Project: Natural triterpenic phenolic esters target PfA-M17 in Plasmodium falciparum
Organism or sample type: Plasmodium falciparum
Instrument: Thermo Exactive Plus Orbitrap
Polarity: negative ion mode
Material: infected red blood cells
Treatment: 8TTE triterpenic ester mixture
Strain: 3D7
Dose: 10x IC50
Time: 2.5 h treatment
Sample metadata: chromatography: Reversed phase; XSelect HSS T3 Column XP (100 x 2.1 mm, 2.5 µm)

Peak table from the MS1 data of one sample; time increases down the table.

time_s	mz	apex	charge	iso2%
1284	617.382	3.0e6	1	9
1284	337.285	2.4e6	1	-
1284	471.346	1.6e6	1	-
1284	495.342	1.5e6	1	-
1284	340.248	5.4e5	1	-
1285	469.436	1.8e6	1	-
1285	483.271	1.3e6	1	-
1285	401.337	1.0e6	1	-
1285	290.211	4.7e5	-	-
1285	769.675	2.1e6	1	12
1285	411.358	7.9e5	1	-
1285	415.299	5.7e5	-	-
1285	342.264	4.7e5	-	-
1286	357.311	1.8e6	1	-
1286	353.280	1.1e6	1	17
1286	417.330	6.4e5	1	-
1286	397.342	5.2e5	1	-
1287	582.446	2.6e6	1	6
1287	432.382	1.5e6	1	-
1287	418.290	1.1e6	1	-
1287	473.321	7.9e5	1	-
1287	445.326	6.2e5	1	-
1287	443.347	3.6e6	1	4
1287	529.384	4.8e5	1	-
1287	528.472	4.6e5	1	-
1288	401.301	3.5e6	1	-
1288	297.253	5.0e5	-	-
1289	481.363	6.8e5	1	-
1289	415.328	4.6e5	-	-
1290	468.379	8.2e5	1	-
1290	423.358	4.5e5	1	-
1290	640.525	7.0e5	1	-
1291	597.302	4.6e5	1	-
1291	346.239	1.2e6	1	-
1291	383.290	7.8e5	1	-
1291	459.334	6.1e5	1	34
1291	386.290	4.8e5	1	-
1292	254.248	4.7e6	1	-
1292	488.410	3.2e6	-	-
1292	855.784	2.3e6	1	16
1292	533.413	1.5e6	1	-
1292	532.417	8.0e5	-	-
1292	503.422	6.2e5	1	-
1293	286.238	1.2e6	1	-
1294	647.393	2.6e6	1	11
1294	427.406	4.5e5	1	-
1295	281.248	1.2e6	1	-
1295	522.282	8.9e5	1	-
1295	354.264	5.9e5	1	-
1295	373.270	7.6e5	1	13
1295	266.212	5.4e5	-	-
1296	338.269	9.2e5	1	-
1296	509.287	5.6e5	1	-
1297	324.253	1.2e6	1	-
1297	379.296	5.0e5	1	-
1298	421.306	6.5e5	1	-
1299	475.391	3.3e6	1	4
1299	474.395	8.3e5	-	-
1299	519.398	6.7e5	1	-
1299	272.222	1.1e6	1	-
1299	455.421	1.0e6	1	-
1299	459.335	7.7e5	1	27
1299	435.321	7.0e5	1	-
1300	428.311	2.5e6	1	4
1300	600.388	5.0e5	1	30
1300	423.358	4.9e5	1	-
1301	624.432	7.2e5	1	-
1301	359.291	2.8e6	1	-
1303	299.269	1.3e6	1	-
1303	498.390	6.7e5	1	-
1304	385.343	2.0e6	1	-
1304	445.327	5.1e5	1	-
1304	427.316	4.3e5	1	-
1305	500.277	6.1e5	1	-
1306	385.306	8.8e5	1	-
1306	469.400	6.9e5	1	-
1306	382.295	5.6e5	1	-
1307	484.374	8.0e5	1	-
1308	334.238	1.3e6	1	-
1308	521.394	1.2e6	1	-
1309	384.253	8.1e5	1	-
1310	485.358	1.8e6	1	5
1310	406.343	9.8e5	1	-
1310	455.348	7.8e5	1	-
1310	434.290	5.4e5	1	-
1310	492.404	4.7e5	1	-
1311	468.332	5.7e5	1	-
1314	415.353	2.1e6	1	-
1314	455.384	1.5e6	-	-
1314	498.353	5.0e5	1	-
1315	488.410	3.2e6	-	-
1315	855.784	2.6e6	1	16
1315	533.413	1.5e6	1	6
1315	532.416	7.5e5	-	-
1315	317.211	7.3e5	1	-
1315	503.422	5.9e5	1	-
1315	765.681	9.1e5	1	14
1315	337.285	6.9e5	1	-
1315	456.387	4.9e5	-	-
1315	463.366	4.5e5	1	24
